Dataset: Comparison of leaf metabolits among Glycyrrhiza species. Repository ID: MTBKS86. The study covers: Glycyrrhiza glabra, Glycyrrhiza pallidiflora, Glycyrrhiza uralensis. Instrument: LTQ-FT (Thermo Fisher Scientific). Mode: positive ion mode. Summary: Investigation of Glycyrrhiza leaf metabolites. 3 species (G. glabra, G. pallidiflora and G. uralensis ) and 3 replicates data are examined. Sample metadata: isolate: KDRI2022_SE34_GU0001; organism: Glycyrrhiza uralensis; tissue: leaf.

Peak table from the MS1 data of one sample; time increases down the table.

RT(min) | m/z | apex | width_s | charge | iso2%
25.91 | 700.282 | 5.8e4 | 11 | 1 | -
25.91 | 235.178 | 5.2e4 | 49 | - | -
25.91 | 545.200 | 1.6e4 | 8 | - | -
25.91 | 469.354 | 1.6e4 | 76 | - | -
25.97 | 271.188 | 2.6e4 | 46 | - | -
25.97 | 665.172 | 2.1e4 | 12 | - | -
25.97 | 311.995 | 1.5e4 | 50 | - | -
26.00 | 380.032 | 5.4e4 | 28 | - | -
26.00 | 439.197 | 4.2e4 | 11 | 1 | -
26.00 | 587.137 | 2.6e4 | 14 | 1 | -
26.00 | 497.183 | 2.4e4 | 12 | 1 | -
26.00 | 492.228 | 2.4e4 | 14 | 1 | -
26.00 | 409.183 | 2.0e4 | 11 | - | -
26.00 | 413.179 | 1.9e4 | 11 | - | -
26.00 | 408.223 | 1.5e4 | 8 | - | -
26.00 | 535.202 | 1.5e4 | 11 | - | -
26.09 | 565.156 | 8.6e4 | 17 | 1 | -
26.09 | 473.105 | 2.4e4 | 6 | - | -
26.09 | 236.184 | 1.9e4 | 147 | - | -
26.11 | 352.160 | 7.3e4 | 11 | 1 | -
26.11 | 357.116 | 5.5e4 | 11 | - | -
26.11 | 713.157 | 2.8e4 | 22 | - | -
26.11 | 352.152 | 1.7e4 | 9 | - | -
26.14 | 377.042 | 3.4e4 | 21 | - | -
26.14 | 379.039 | 2.6e4 | 26 | - | -
26.14 | 423.090 | 1.7e4 | 13 | - | -
26.14 | 535.121 | 1.7e4 | 8 | - | -
26.17 | 348.572 | 2.3e4 | 8 | - | -
26.17 | 719.160 | 2.0e4 | 11 | 1 | -
26.17 | 811.920 | 1.7e4 | 95 | - | -
26.17 | 348.584 | 1.7e4 | 11 | - | -
26.17 | 289.071 | 1.6e4 | 10 | - | -
26.19 | 719.109 | 5.4e4 | 13 | 1 | -
26.19 | 716.135 | 5.2e4 | 8 | 2 | -
26.19 | 468.150 | 3.9e4 | 14 | - | -
26.19 | 409.084 | 2.6e4 | 11 | 2 | -
26.19 | 1169.260 | 2.5e4 | 8 | 1 | 39
26.19 | 349.083 | 2.3e4 | 9 | - | -
26.19 | 1415.296 | 2.3e4 | 8 | 1 | -
26.19 | 1393.315 | 2.2e4 | 9 | 1 | -
26.19 | 388.571 | 2.2e4 | 6 | - | -
26.19 | 349.074 | 1.7e4 | 10 | - | -
26.19 | 473.091 | 1.6e4 | 13 | - | -
26.22 | 697.150 | 9.8e4 | 16 | 1 | 12
26.22 | 473.106 | 9.0e4 | 13 | 1 | -
26.22 | 348.581 | 2.3e4 | 13 | - | -
26.22 | 683.182 | 2.2e4 | 18 | 1 | -
26.22 | 593.116 | 2.1e4 | 6 | 2 | -
26.22 | 451.120 | 1.5e4 | 17 | - | -
26.27 | 423.090 | 2.1e4 | 12 | - | -
26.27 | 418.135 | 1.6e4 | 33 | - | -
26.30 | 271.188 | 2.6e4 | 36 | - | -
26.30 | 401.108 | 1.5e4 | 5 | - | -
26.33 | 705.164 | 2.7e4 | 18 | 1 | -
26.38 | 380.032 | 4.7e4 | 12 | - | -
26.38 | 575.174 | 1.6e4 | 9 | - | -
26.41 | 377.042 | 3.2e4 | 7 | - | -
26.41 | 705.237 | 2.4e4 | 10 | 1 | -
26.41 | 700.282 | 2.1e4 | 9 | 1 | -
26.44 | 788.246 | 2.0e4 | 17 | 1 | -
26.44 | 597.182 | 1.8e4 | 12 | 1 | -
26.47 | 235.181 | 7.5e4 | 7 | - | -
26.47 | 619.164 | 2.6e4 | 12 | - | -
26.47 | 614.208 | 2.2e4 | 10 | - | -
26.50 | 309.998 | 3.8e4 | 13 | - | -
26.52 | 469.354 | 1.8e4 | 23 | 1 | -
26.52 | 624.287 | 1.7e4 | 11 | 1 | -
26.55 | 702.298 | 3.6e4 | 9 | 1 | -
26.55 | 707.253 | 2.4e4 | 11 | 1 | -
26.55 | 811.403 | 1.6e4 | 30 | - | -
26.60 | 393.079 | 1.7e4 | 9 | - | -
26.62 | 282.572 | 2.3e4 | 7 | - | -
26.65 | 380.032 | 5.6e4 | 22 | - | -
26.65 | 377.042 | 4.0e4 | 21 | - | -
26.65 | 379.038 | 2.9e4 | 10 | - | -
26.65 | 406.207 | 1.6e4 | 10 | - | -
26.65 | 411.163 | 1.5e4 | 10 | - | -
26.67 | 282.578 | 3.1e4 | 7 | - | -
26.67 | 587.129 | 2.0e4 | 10 | - | -
26.67 | 282.581 | 1.5e4 | 10 | - | -
26.67 | 1151.286 | 1.5e4 | 7 | - | -
26.72 | 727.172 | 8.3e4 | 10 | 1 | 9
26.72 | 388.124 | 6.0e4 | 15 | 1 | 5
26.72 | 565.147 | 5.0e4 | 4 | - | -
26.72 | 309.998 | 4.4e4 | 23 | - | -
26.74 | 749.155 | 2.8e4 | 10 | 1 | -
26.74 | 727.137 | 2.0e4 | 10 | 1 | -
26.77 | 393.079 | 3.6e4 | 12 | - | -
26.79 | 470.166 | 2.2e4 | 15 | 1 | -
26.79 | 843.220 | 1.5e4 | 12 | - | -
26.85 | 773.214 | 3.7e4 | 10 | 1 | -
26.85 | 867.198 | 1.9e4 | 20 | 1 | -
26.85 | 423.090 | 1.6e4 | 23 | - | -
26.87 | 867.215 | 3.9e4 | 18 | 1 | 12
26.91 | 235.181 | 8.9e4 | 7 | 1 | -
26.91 | 473.106 | 2.8e4 | 10 | - | -
26.91 | 379.039 | 2.5e4 | 15 | - | -
26.93 | 345.116 | 5.5e4 | 11 | - | -
26.93 | 340.160 | 4.3e4 | 11 | - | -
26.93 | 510.180 | 1.6e4 | 10 | - | -
